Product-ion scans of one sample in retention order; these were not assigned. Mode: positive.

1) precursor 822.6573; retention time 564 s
Mz 184.071 Int 100.00, Mz 185.075 Int 4.46, Mz 191.125 Int 3.19, Mz 305.979 Int 20.79, Mz 306.985 Int 2.54, Mz 613.554 Int 2.80, Mz 640.603 Int 3.23, Mz 759.531 Int 2.35, Mz 760.523 Int 4.43, Mz 763.584 Int 2.92, Mz 764.590 Int 3.14, Mz 818.589 Int 4.21

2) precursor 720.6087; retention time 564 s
Mz 86.096 Int 10.00, Mz 146.981 Int 13.50, Mz 184.072 Int 64.79, Mz 518.486 Int 5.89, Mz 540.475 Int 90.48, Mz 541.481 Int 24.77, Mz 542.496 Int 2.81, Mz 664.465 Int 100.00, Mz 665.474 Int 30.44, Mz 666.476 Int 7.58, Mz 718.552 Int 2.66

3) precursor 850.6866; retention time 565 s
Mz 86.094 Int 4.67, Mz 103.073 Int 6.40, Mz 184.071 Int 100.00, Mz 185.078 Int 5.49, Mz 253.180 Int 5.08, Mz 540.469 Int 6.72, Mz 567.304 Int 5.25, Mz 664.474 Int 8.03, Mz 722.542 Int 5.16, Mz 723.542 Int 13.53, Mz 724.567 Int 5.65, Mz 736.562 Int 5.57, Mz 848.645 Int 6.15

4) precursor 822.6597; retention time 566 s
Mz 86.095 Int 4.05, Mz 133.084 Int 2.89, Mz 146.979 Int 3.12, Mz 184.072 Int 100.00, Mz 185.074 Int 4.98, Mz 305.979 Int 28.15, Mz 306.982 Int 5.32, Mz 307.976 Int 3.47, Mz 640.605 Int 2.54, Mz 641.614 Int 3.44, Mz 705.527 Int 2.20, Mz 759.536 Int 6.25, Mz 760.525 Int 2.75, Mz 762.569 Int 3.20, Mz 765.585 Int 2.54, Mz 818.609 Int 3.10, Mz 819.616 Int 5.56, Mz 820.598 Int 2.94

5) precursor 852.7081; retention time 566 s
Mz 89.060 Int 7.12, Mz 133.082 Int 6.06, Mz 184.072 Int 100.00, Mz 185.076 Int 6.98, Mz 664.477 Int 13.24, Mz 723.539 Int 17.52, Mz 724.554 Int 4.94, Mz 849.685 Int 6.19, Mz 850.684 Int 8.63

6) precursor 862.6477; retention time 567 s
Mz 184.071 Int 3.98, Mz 252.268 Int 3.14, Mz 264.267 Int 56.69, Mz 265.271 Int 11.19, Mz 266.272 Int 2.99, Mz 282.277 Int 11.21, Mz 490.496 Int 3.72, Mz 502.498 Int 15.41, Mz 503.498 Int 7.00, Mz 520.509 Int 100.00, Mz 521.512 Int 36.08, Mz 522.514 Int 10.28, Mz 538.519 Int 3.06, Mz 723.542 Int 8.24, Mz 724.549 Int 4.53, Mz 844.615 Int 19.32, Mz 845.622 Int 10.57, Mz 860.612 Int 3.15

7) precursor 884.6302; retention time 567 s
Mz 89.058 Int 18.69, Mz 184.072 Int 100.00, Mz 185.079 Int 41.98, Mz 265.989 Int 18.69, Mz 283.019 Int 49.53, Mz 305.978 Int 19.02, Mz 435.288 Int 21.31, Mz 459.248 Int 21.31, Mz 664.470 Int 27.54, Mz 723.526 Int 22.63, Mz 724.564 Int 20.33, Mz 823.664 Int 22.96, Mz 881.450 Int 24.26

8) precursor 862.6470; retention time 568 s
Mz 184.073 Int 2.02, Mz 252.267 Int 4.59, Mz 264.267 Int 75.68, Mz 265.271 Int 12.56, Mz 282.278 Int 9.75, Mz 490.496 Int 5.16, Mz 502.498 Int 20.13, Mz 503.501 Int 7.96, Mz 504.510 Int 3.43, Mz 520.508 Int 100.00, Mz 521.511 Int 33.30, Mz 522.514 Int 5.97, Mz 538.514 Int 2.72, Mz 682.559 Int 2.59, Mz 844.615 Int 16.41, Mz 845.623 Int 9.15, Mz 846.621 Int 3.53

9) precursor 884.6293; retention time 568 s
Mz 89.057 Int 36.74, Mz 133.084 Int 49.17, Mz 184.071 Int 100.00, Mz 185.075 Int 44.30, Mz 283.016 Int 62.67, Mz 283.997 Int 51.33, Mz 305.977 Int 80.51, Mz 602.582 Int 43.24, Mz 823.662 Int 46.49

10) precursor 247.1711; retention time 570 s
Mz 83.060 Int 8.61, Mz 107.058 Int 12.78, Mz 124.085 Int 100.00, Mz 148.085 Int 16.46, Mz 149.093 Int 4.93

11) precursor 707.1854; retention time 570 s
Mz 147.101 Int 3.41, Mz 184.072 Int 100.00, Mz 185.076 Int 33.57, Mz 186.077 Int 16.82, Mz 355.056 Int 2.26, Mz 371.096 Int 2.31, Mz 703.561 Int 8.49, Mz 704.515 Int 2.20

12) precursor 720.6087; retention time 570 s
Mz 86.096 Int 3.68, Mz 146.981 Int 11.09, Mz 184.072 Int 49.63, Mz 185.075 Int 4.54, Mz 300.283 Int 3.04, Mz 518.497 Int 3.59, Mz 538.512 Int 6.37, Mz 539.522 Int 3.30, Mz 540.476 Int 100.00, Mz 541.476 Int 16.74, Mz 556.533 Int 4.28, Mz 655.416 Int 2.55, Mz 664.467 Int 85.30, Mz 665.465 Int 18.24, Mz 666.469 Int 4.49

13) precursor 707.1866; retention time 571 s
Mz 184.072 Int 100.00, Mz 185.074 Int 34.71, Mz 186.076 Int 19.96, Mz 223.064 Int 2.87, Mz 225.055 Int 2.95, Mz 285.014 Int 2.90, Mz 287.006 Int 2.58, Mz 299.056 Int 2.58, Mz 342.017 Int 2.95, Mz 343.013 Int 3.24, Mz 355.070 Int 2.66, Mz 356.065 Int 3.30, Mz 357.065 Int 10.10, Mz 360.032 Int 2.66, Mz 371.101 Int 4.11, Mz 432.088 Int 2.87, Mz 447.116 Int 3.38, Mz 703.558 Int 3.22

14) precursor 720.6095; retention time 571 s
Mz 86.094 Int 5.07, Mz 142.938 Int 4.41, Mz 146.981 Int 23.10, Mz 184.072 Int 100.00, Mz 184.890 Int 3.44, Mz 185.075 Int 4.76, Mz 221.111 Int 3.88, Mz 259.123 Int 3.04, Mz 280.268 Int 3.57, Mz 300.286 Int 5.77, Mz 538.511 Int 7.27, Mz 540.474 Int 96.88, Mz 540.539 Int 3.17, Mz 541.479 Int 30.66, Mz 542.486 Int 7.32, Mz 556.536 Int 6.48, Mz 664.469 Int 92.48, Mz 665.474 Int 21.29

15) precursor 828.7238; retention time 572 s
Mz 89.059 Int 2.25, Mz 184.072 Int 100.00, Mz 185.075 Int 6.04, Mz 186.079 Int 2.16, Mz 305.978 Int 2.25, Mz 321.206 Int 2.22, Mz 650.594 Int 4.09, Mz 651.592 Int 3.44, Mz 774.579 Int 11.46, Mz 824.476 Int 2.64, Mz 824.650 Int 2.55, Mz 825.634 Int 2.01, Mz 826.473 Int 3.38

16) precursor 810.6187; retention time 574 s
Mz 184.072 Int 100.00, Mz 185.075 Int 4.93, Mz 807.632 Int 2.96

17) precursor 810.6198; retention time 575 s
Mz 184.072 Int 100.00, Mz 185.075 Int 4.01, Mz 807.633 Int 2.87, Mz 808.586 Int 2.06

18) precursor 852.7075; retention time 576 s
Mz 147.097 Int 4.67, Mz 152.113 Int 4.67, Mz 184.072 Int 100.00, Mz 185.075 Int 9.91, Mz 723.542 Int 9.34, Mz 724.534 Int 9.26, Mz 785.603 Int 5.55, Mz 792.597 Int 5.88, Mz 794.591 Int 4.91, Mz 849.656 Int 15.45, Mz 850.681 Int 10.14

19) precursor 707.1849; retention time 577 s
Mz 89.059 Int 4.57, Mz 124.999 Int 6.29, Mz 145.122 Int 4.57, Mz 184.072 Int 100.00, Mz 185.076 Int 28.12, Mz 186.078 Int 15.04, Mz 303.160 Int 3.17, Mz 357.084 Int 4.29, Mz 533.315 Int 4.84, Mz 703.493 Int 3.62

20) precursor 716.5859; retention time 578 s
Mz 142.937 Int 5.80, Mz 184.045 Int 5.13, Mz 184.071 Int 44.60, Mz 209.076 Int 5.31, Mz 252.268 Int 8.73, Mz 253.270 Int 7.33, Mz 264.268 Int 100.00, Mz 265.277 Int 10.57, Mz 282.278 Int 21.13, Mz 506.489 Int 12.28, Mz 507.495 Int 8.98, Mz 518.493 Int 40.99, Mz 519.493 Int 10.82, Mz 520.506 Int 10.08, Mz 536.501 Int 31.52, Mz 537.503 Int 7.88, Mz 698.555 Int 10.88, Mz 699.560 Int 10.88

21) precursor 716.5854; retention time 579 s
Mz 184.072 Int 38.62, Mz 247.238 Int 8.58, Mz 252.268 Int 13.37, Mz 264.268 Int 100.00, Mz 265.272 Int 18.24, Mz 272.248 Int 5.34, Mz 282.282 Int 8.11, Mz 283.280 Int 4.92, Mz 506.490 Int 16.48, Mz 507.501 Int 7.06, Mz 518.491 Int 43.51, Mz 519.496 Int 20.35, Mz 520.500 Int 12.23, Mz 536.505 Int 34.72, Mz 537.507 Int 13.45, Mz 698.557 Int 12.61, Mz 699.559 Int 9.25, Mz 707.469 Int 3.66

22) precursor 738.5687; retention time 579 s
Mz 124.088 Int 38.50, Mz 184.073 Int 100.00, Mz 219.154 Int 38.50, Mz 423.035 Int 38.50, Mz 452.786 Int 49.33, Mz 537.525 Int 39.19

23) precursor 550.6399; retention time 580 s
Mz 69.038 Int 17.55, Mz 126.104 Int 17.26, Mz 142.937 Int 100.00, Mz 293.137 Int 20.23, Mz 311.153 Int 20.23, Mz 321.228 Int 20.23, Mz 547.399 Int 19.94

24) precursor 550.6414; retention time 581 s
Mz 142.937 Int 100.00, Mz 267.119 Int 31.93, Mz 355.067 Int 40.37

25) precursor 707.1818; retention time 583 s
Mz 184.072 Int 100.00, Mz 185.074 Int 31.74, Mz 186.077 Int 23.23, Mz 237.111 Int 5.01, Mz 289.173 Int 5.49, Mz 351.177 Int 4.77

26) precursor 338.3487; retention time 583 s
Mz 69.069 Int 99.51, Mz 79.053 Int 34.69, Mz 81.069 Int 40.09, Mz 83.084 Int 100.00, Mz 86.059 Int 25.95, Mz 93.068 Int 46.24, Mz 95.085 Int 50.88, Mz 97.063 Int 62.01, Mz 97.100 Int 80.27, Mz 100.074 Int 39.11, Mz 107.085 Int 60.40, Mz 109.099 Int 24.88, Mz 111.079 Int 45.02, Mz 111.116 Int 23.89, Mz 114.089 Int 36.67, Mz 121.100 Int 23.49, Mz 125.095 Int 31.01, Mz 135.115 Int 62.94

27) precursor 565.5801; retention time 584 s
Mz 80.947 Int 6.05, Mz 107.964 Int 7.09, Mz 281.293 Int 12.98, Mz 282.278 Int 100.00, Mz 283.279 Int 24.28, Mz 284.285 Int 5.97, Mz 299.304 Int 19.75, Mz 300.308 Int 11.63, Mz 307.118 Int 5.73, Mz 309.327 Int 12.66, Mz 310.309 Int 72.22, Mz 311.311 Int 25.56, Mz 312.326 Int 5.18, Mz 327.334 Int 15.84, Mz 328.338 Int 10.67, Mz 505.263 Int 4.54

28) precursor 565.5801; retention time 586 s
Mz 123.040 Int 6.16, Mz 263.121 Int 3.80, Mz 275.150 Int 4.00, Mz 279.118 Int 3.80, Mz 281.293 Int 20.06, Mz 282.280 Int 78.86, Mz 283.277 Int 8.65, Mz 299.304 Int 17.04, Mz 300.313 Int 5.77, Mz 309.329 Int 20.51, Mz 310.310 Int 100.00, Mz 310.368 Int 3.74, Mz 311.316 Int 21.30, Mz 327.337 Int 20.12, Mz 328.345 Int 4.59, Mz 563.383 Int 4.00

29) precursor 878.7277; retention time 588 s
Mz 184.072 Int 100.00, Mz 185.086 Int 5.59, Mz 305.980 Int 3.75, Mz 351.142 Int 4.67, Mz 611.309 Int 3.95, Mz 723.534 Int 4.80, Mz 807.631 Int 7.82, Mz 810.615 Int 4.54, Mz 823.686 Int 4.34, Mz 876.689 Int 14.00, Mz 878.715 Int 11.96

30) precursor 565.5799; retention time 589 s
Mz 138.061 Int 3.93, Mz 184.886 Int 4.04, Mz 217.045 Int 3.52, Mz 247.129 Int 3.93, Mz 281.293 Int 16.05, Mz 282.278 Int 93.26, Mz 283.280 Int 14.64, Mz 295.152 Int 3.04, Mz 299.308 Int 15.11, Mz 300.310 Int 4.20, Mz 309.327 Int 9.18, Mz 310.127 Int 3.46, Mz 310.311 Int 100.00, Mz 311.310 Int 15.69, Mz 312.326 Int 3.36, Mz 327.336 Int 22.51, Mz 563.385 Int 4.88

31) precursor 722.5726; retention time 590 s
Mz 86.094 Int 6.31, Mz 123.039 Int 3.85, Mz 133.083 Int 2.64, Mz 146.980 Int 6.31, Mz 179.067 Int 2.73, Mz 184.072 Int 100.00, Mz 185.077 Int 6.27, Mz 191.130 Int 3.54, Mz 233.165 Int 2.73, Mz 349.192 Int 2.86, Mz 389.221 Int 2.69, Mz 518.491 Int 2.69, Mz 540.476 Int 31.56, Mz 541.485 Int 13.07, Mz 664.469 Int 41.09, Mz 665.476 Int 10.29, Mz 685.429 Int 6.54, Mz 720.588 Int 3.04

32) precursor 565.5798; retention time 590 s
Mz 107.044 Int 6.76, Mz 153.041 Int 4.83, Mz 184.887 Int 7.17, Mz 209.075 Int 5.88, Mz 281.297 Int 4.67, Mz 282.279 Int 94.14, Mz 283.283 Int 28.83, Mz 284.278 Int 6.92, Mz 299.303 Int 41.70, Mz 300.304 Int 4.99, Mz 309.324 Int 37.45, Mz 310.310 Int 100.00, Mz 311.314 Int 22.14, Mz 327.333 Int 25.05, Mz 328.340 Int 6.92, Mz 563.369 Int 4.83

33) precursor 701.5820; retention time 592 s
Mz 184.072 Int 100.00, Mz 185.076 Int 7.86, Mz 252.268 Int 9.03, Mz 264.268 Int 76.71, Mz 265.271 Int 15.52, Mz 282.280 Int 11.35, Mz 502.499 Int 4.53, Mz 520.511 Int 11.30, Mz 521.510 Int 5.34, Mz 682.562 Int 4.42

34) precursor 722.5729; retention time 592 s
Mz 69.932 Int 3.34, Mz 86.096 Int 7.39, Mz 146.980 Int 6.95, Mz 173.152 Int 3.56, Mz 184.072 Int 100.00, Mz 185.073 Int 6.29, Mz 239.091 Int 4.11, Mz 284.295 Int 4.60, Mz 539.530 Int 4.33, Mz 540.476 Int 24.52, Mz 541.360 Int 3.28, Mz 541.477 Int 9.20, Mz 544.086 Int 3.61, Mz 664.467 Int 14.29, Mz 665.467 Int 18.94, Mz 685.466 Int 5.91, Mz 720.535 Int 3.94, Mz 720.597 Int 3.78

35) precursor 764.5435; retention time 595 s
Mz 97.106 Int 6.30, Mz 133.085 Int 3.82, Mz 181.081 Int 3.82, Mz 184.072 Int 100.00, Mz 185.075 Int 10.06, Mz 186.077 Int 3.70, Mz 253.162 Int 6.00, Mz 337.276 Int 6.98, Mz 338.279 Int 7.34, Mz 391.291 Int 4.24, Mz 582.553 Int 3.82, Mz 597.380 Int 3.82, Mz 623.507 Int 43.97, Mz 624.502 Int 22.74, Mz 625.513 Int 4.18, Mz 709.519 Int 4.43, Mz 761.582 Int 5.64, Mz 762.601 Int 5.52

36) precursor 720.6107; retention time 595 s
Mz 86.095 Int 5.66, Mz 125.001 Int 5.58, Mz 146.981 Int 7.45, Mz 184.070 Int 100.00, Mz 185.074 Int 9.23, Mz 186.075 Int 4.73, Mz 197.071 Int 5.51, Mz 284.812 Int 6.98, Mz 320.869 Int 4.42, Mz 342.774 Int 6.90, Mz 381.280 Int 4.42, Mz 429.296 Int 4.58, Mz 540.475 Int 18.15, Mz 541.485 Int 5.58, Mz 603.434 Int 6.75, Mz 664.469 Int 29.49, Mz 665.470 Int 5.82, Mz 708.443 Int 6.59

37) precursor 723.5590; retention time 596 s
Mz 146.979 Int 4.15, Mz 184.071 Int 100.00, Mz 185.072 Int 3.64, Mz 262.250 Int 7.49, Mz 323.194 Int 2.57, Mz 421.215 Int 2.87, Mz 519.266 Int 3.55, Mz 540.478 Int 17.85, Mz 541.476 Int 13.95, Mz 546.519 Int 4.24, Mz 664.466 Int 14.67, Mz 665.469 Int 6.81, Mz 666.479 Int 3.89, Mz 685.438 Int 6.68, Mz 720.594 Int 4.79, Mz 721.592 Int 4.32

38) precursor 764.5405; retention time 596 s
Mz 109.102 Int 4.71, Mz 124.998 Int 4.85, Mz 129.092 Int 4.50, Mz 161.129 Int 4.50, Mz 163.147 Int 5.00, Mz 184.072 Int 100.00, Mz 185.076 Int 16.85, Mz 199.144 Int 4.35, Mz 269.223 Int 4.78, Mz 337.278 Int 15.42, Mz 623.500 Int 49.83, Mz 624.501 Int 20.70, Mz 625.526 Int 7.21, Mz 626.523 Int 5.14, Mz 710.528 Int 5.57, Mz 761.591 Int 4.78, Mz 762.601 Int 10.14

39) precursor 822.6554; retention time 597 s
Mz 89.057 Int 5.72, Mz 184.072 Int 100.00, Mz 185.074 Int 5.93, Mz 205.146 Int 3.94, Mz 222.010 Int 3.31, Mz 305.979 Int 9.87, Mz 306.985 Int 8.03, Mz 566.346 Int 3.46, Mz 638.584 Int 3.67, Mz 640.597 Int 4.04, Mz 759.529 Int 5.15, Mz 763.524 Int 3.25, Mz 763.576 Int 4.46, Mz 764.593 Int 3.67, Mz 818.609 Int 5.25, Mz 819.612 Int 3.41, Mz 820.633 Int 3.94, Mz 822.650 Int 13.07

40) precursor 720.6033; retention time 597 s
Mz 86.096 Int 11.24, Mz 133.084 Int 5.47, Mz 184.072 Int 100.00, Mz 191.126 Int 6.13, Mz 237.112 Int 4.45, Mz 242.842 Int 4.53, Mz 540.471 Int 26.12, Mz 541.475 Int 6.20, Mz 664.466 Int 28.10, Mz 665.469 Int 10.95, Mz 720.605 Int 4.67

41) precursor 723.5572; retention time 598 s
Mz 146.982 Int 7.95, Mz 184.071 Int 100.00, Mz 185.071 Int 8.39, Mz 186.071 Int 3.41, Mz 364.264 Int 3.81, Mz 423.191 Int 3.69, Mz 540.429 Int 4.36, Mz 540.477 Int 25.42, Mz 541.461 Int 5.04, Mz 546.515 Int 4.42, Mz 553.349 Int 3.41, Mz 595.718 Int 3.58, Mz 664.464 Int 18.30, Mz 665.472 Int 8.17, Mz 685.435 Int 8.17, Mz 686.441 Int 7.22, Mz 720.586 Int 3.41, Mz 721.589 Int 3.36

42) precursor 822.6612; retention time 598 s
Mz 146.979 Int 4.71, Mz 184.072 Int 100.00, Mz 185.079 Int 4.62, Mz 206.052 Int 2.73, Mz 304.989 Int 3.19, Mz 305.979 Int 6.29, Mz 307.226 Int 3.00, Mz 428.873 Int 2.87, Mz 578.165 Int 3.05, Mz 638.584 Int 3.74, Mz 762.579 Int 2.96, Mz 763.533 Int 3.14, Mz 764.581 Int 5.78, Mz 818.615 Int 5.08

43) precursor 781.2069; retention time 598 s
Mz 146.981 Int 2.17, Mz 184.072 Int 100.00, Mz 185.073 Int 3.25, Mz 285.004 Int 2.70, Mz 300.059 Int 2.01, Mz 355.068 Int 5.57, Mz 356.067 Int 4.57, Mz 357.067 Int 5.66, Mz 372.106 Int 2.34

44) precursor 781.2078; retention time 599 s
Mz 73.046 Int 3.63, Mz 184.072 Int 100.00, Mz 223.062 Int 7.41, Mz 281.052 Int 2.29, Mz 299.063 Int 4.00, Mz 300.063 Int 2.29, Mz 301.053 Int 3.01, Mz 343.017 Int 2.18, Mz 355.071 Int 9.43, Mz 356.066 Int 12.91, Mz 357.068 Int 11.17, Mz 360.025 Int 2.90, Mz 361.024 Int 3.70, Mz 371.100 Int 4.31, Mz 372.101 Int 2.53, Mz 373.094 Int 3.39, Mz 429.085 Int 6.16, Mz 431.079 Int 2.18

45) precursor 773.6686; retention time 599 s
Mz 184.072 Int 100.00, Mz 185.075 Int 14.14, Mz 223.061 Int 9.48, Mz 239.104 Int 4.03, Mz 281.049 Int 5.74, Mz 282.048 Int 4.16, Mz 299.061 Int 11.39, Mz 355.068 Int 39.11, Mz 356.066 Int 10.28, Mz 359.028 Int 9.36, Mz 371.100 Int 21.64, Mz 372.100 Int 4.18, Mz 373.092 Int 3.86, Mz 385.271 Int 5.65, Mz 429.088 Int 11.78, Mz 430.085 Int 4.48, Mz 445.121 Int 6.30, Mz 503.112 Int 4.06

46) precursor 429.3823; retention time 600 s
Mz 80.948 Int 6.18, Mz 95.086 Int 7.28, Mz 123.079 Int 6.11, Mz 135.079 Int 5.70, Mz 137.095 Int 11.53, Mz 139.075 Int 6.45, Mz 149.100 Int 11.40, Mz 163.110 Int 42.82, Mz 165.090 Int 100.00, Mz 166.095 Int 17.64, Mz 177.091 Int 25.20, Mz 177.125 Int 6.32, Mz 187.110 Int 6.66, Mz 191.106 Int 24.50, Mz 192.108 Int 10.02, Mz 205.121 Int 11.32, Mz 220.141 Int 8.58, Mz 427.301 Int 8.31

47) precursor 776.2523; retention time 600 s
Mz 184.072 Int 100.00, Mz 185.072 Int 4.32, Mz 223.065 Int 7.50, Mz 283.047 Int 2.63, Mz 297.076 Int 3.20, Mz 299.059 Int 4.13, Mz 341.023 Int 2.23, Mz 355.070 Int 16.20, Mz 359.025 Int 5.74, Mz 371.096 Int 5.34, Mz 372.102 Int 4.32, Mz 385.276 Int 3.70, Mz 386.272 Int 2.55, Mz 387.276 Int 2.15, Mz 429.083 Int 5.80, Mz 772.616 Int 2.20, Mz 773.650 Int 2.29, Mz 774.631 Int 2.66

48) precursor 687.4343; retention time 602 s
Mz 166.095 Int 10.56, Mz 184.070 Int 43.29, Mz 627.551 Int 12.32, Mz 661.320 Int 11.26, Mz 685.437 Int 100.00

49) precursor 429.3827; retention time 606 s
Mz 95.085 Int 5.08, Mz 109.099 Int 4.75, Mz 135.079 Int 7.64, Mz 137.095 Int 10.23, Mz 139.071 Int 3.94, Mz 149.093 Int 12.27, Mz 159.116 Int 4.21, Mz 163.111 Int 18.71, Mz 165.089 Int 100.00, Mz 166.093 Int 12.46, Mz 173.096 Int 3.73, Mz 175.109 Int 5.10, Mz 177.090 Int 19.32, Mz 190.096 Int 3.94, Mz 191.104 Int 18.23, Mz 201.127 Int 5.56, Mz 205.121 Int 14.14, Mz 219.136 Int 10.02

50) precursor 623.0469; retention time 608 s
Mz 289.940 Int 4.82, Mz 331.956 Int 7.65, Mz 353.955 Int 4.73, Mz 393.970 Int 13.66, Mz 413.975 Int 9.54, Mz 415.974 Int 10.29, Mz 455.984 Int 14.03, Mz 457.978 Int 3.88, Mz 475.995 Int 11.83, Mz 477.989 Int 28.45, Mz 540.005 Int 100.00, Mz 541.003 Int 6.08, Mz 558.015 Int 27.67

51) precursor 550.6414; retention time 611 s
Mz 105.069 Int 60.89, Mz 121.100 Int 58.47, Mz 131.083 Int 88.90, Mz 133.100 Int 100.00, Mz 143.084 Int 81.64, Mz 145.100 Int 60.39, Mz 157.100 Int 71.55, Mz 159.116 Int 70.07, Mz 169.099 Int 50.27, Mz 173.127 Int 67.65, Mz 185.130 Int 96.64, Mz 187.145 Int 48.32, Mz 195.118 Int 56.05, Mz 198.138 Int 43.48, Mz 211.152 Int 62.34, Mz 223.151 Int 44.96, Mz 227.180 Int 46.40, Mz 323.147 Int 42.03

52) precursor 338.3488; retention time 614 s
Mz 69.069 Int 95.12, Mz 71.085 Int 31.64, Mz 79.053 Int 55.96, Mz 81.069 Int 47.31, Mz 83.084 Int 100.00, Mz 93.070 Int 67.43, Mz 95.084 Int 73.05, Mz 97.063 Int 33.23, Mz 97.100 Int 94.92, Mz 100.074 Int 59.72, Mz 107.083 Int 31.08, Mz 109.100 Int 55.22, Mz 111.080 Int 47.51, Mz 114.091 Int 33.98, Mz 121.100 Int 52.69, Mz 125.096 Int 22.35, Mz 135.117 Int 55.76, Mz 149.131 Int 53.91

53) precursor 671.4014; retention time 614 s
Mz 123.040 Int 60.68, Mz 184.070 Int 100.00, Mz 265.102 Int 25.22, Mz 338.342 Int 33.33, Mz 669.348 Int 28.22

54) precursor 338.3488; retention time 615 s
Mz 67.054 Int 30.05, Mz 69.069 Int 94.48, Mz 79.053 Int 43.51, Mz 81.069 Int 38.21, Mz 83.084 Int 100.00, Mz 93.070 Int 46.51, Mz 95.084 Int 62.99, Mz 97.064 Int 71.19, Mz 97.100 Int 85.11, Mz 100.075 Int 35.67, Mz 107.085 Int 37.35, Mz 109.100 Int 32.67, Mz 111.080 Int 36.87, Mz 114.091 Int 40.89, Mz 121.099 Int 44.85, Mz 135.115 Int 32.35, Mz 139.109 Int 24.68, Mz 149.131 Int 21.44

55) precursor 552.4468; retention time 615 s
Mz 121.100 Int 9.87, Mz 123.042 Int 9.34, Mz 133.100 Int 16.48, Mz 143.085 Int 11.54, Mz 145.099 Int 14.01, Mz 157.100 Int 16.48, Mz 169.097 Int 12.95, Mz 170.108 Int 9.87, Mz 173.128 Int 8.02, Mz 181.101 Int 8.11, Mz 185.131 Int 9.52, Mz 193.082 Int 12.24, Mz 197.132 Int 9.08, Mz 198.135 Int 8.37, Mz 199.152 Int 8.72, Mz 201.162 Int 13.04, Mz 235.146 Int 8.90, Mz 550.628 Int 100.00

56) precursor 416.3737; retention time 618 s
Mz 122.071 Int 9.89, Mz 123.078 Int 8.66, Mz 137.060 Int 4.21, Mz 150.065 Int 33.40, Mz 151.073 Int 100.00, Mz 152.079 Int 11.07, Mz 177.089 Int 9.59, Mz 191.105 Int 18.25, Mz 192.114 Int 3.59, Mz 197.075 Int 4.39, Mz 249.097 Int 3.52, Mz 267.127 Int 4.64

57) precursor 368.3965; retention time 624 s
Mz 88.075 Int 100.00, Mz 95.085 Int 30.00, Mz 97.065 Int 29.67, Mz 100.075 Int 32.07, Mz 102.091 Int 85.54, Mz 114.091 Int 33.44, Mz 123.041 Int 35.86, Mz 130.122 Int 27.93, Mz 267.000 Int 22.42

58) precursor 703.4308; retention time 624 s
Mz 184.073 Int 100.00, Mz 185.074 Int 7.82, Mz 277.060 Int 4.97, Mz 281.053 Int 4.75, Mz 295.158 Int 4.68, Mz 329.159 Int 4.16, Mz 359.028 Int 5.55, Mz 368.382 Int 5.26, Mz 431.085 Int 4.24, Mz 471.231 Int 4.53, Mz 483.221 Int 7.67, Mz 524.348 Int 4.82, Mz 671.382 Int 39.23, Mz 672.391 Int 12.20, Mz 685.395 Int 4.90, Mz 686.415 Int 4.31, Mz 700.610 Int 4.60, Mz 701.607 Int 4.97

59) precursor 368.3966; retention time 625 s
Mz 86.059 Int 30.40, Mz 88.075 Int 100.00, Mz 89.079 Int 40.01, Mz 95.084 Int 33.85, Mz 97.102 Int 44.24, Mz 102.089 Int 76.18, Mz 103.092 Int 30.78, Mz 116.106 Int 43.49, Mz 237.109 Int 28.48

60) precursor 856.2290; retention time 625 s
Mz 184.070 Int 28.32, Mz 240.098 Int 19.13, Mz 281.059 Int 16.81, Mz 282.049 Int 19.44, Mz 297.078 Int 35.93, Mz 298.077 Int 19.44, Mz 299.060 Int 21.94, Mz 355.070 Int 100.00, Mz 356.070 Int 67.23, Mz 357.068 Int 70.81, Mz 358.066 Int 45.44, Mz 359.065 Int 20.85, Mz 371.100 Int 90.24, Mz 372.104 Int 30.80, Mz 373.099 Int 85.11, Mz 430.084 Int 20.54, Mz 431.085 Int 70.49, Mz 448.122 Int 19.76

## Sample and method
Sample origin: Homo sapiens
Mass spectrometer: maXis
Study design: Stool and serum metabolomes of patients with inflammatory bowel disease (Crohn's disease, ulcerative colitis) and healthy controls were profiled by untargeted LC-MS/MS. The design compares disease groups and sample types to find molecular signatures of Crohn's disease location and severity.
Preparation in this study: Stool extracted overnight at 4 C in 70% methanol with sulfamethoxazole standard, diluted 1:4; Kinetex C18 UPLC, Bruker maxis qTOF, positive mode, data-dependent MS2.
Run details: material: blood serum; clinical group: inflammatory bowel disease
Dataset: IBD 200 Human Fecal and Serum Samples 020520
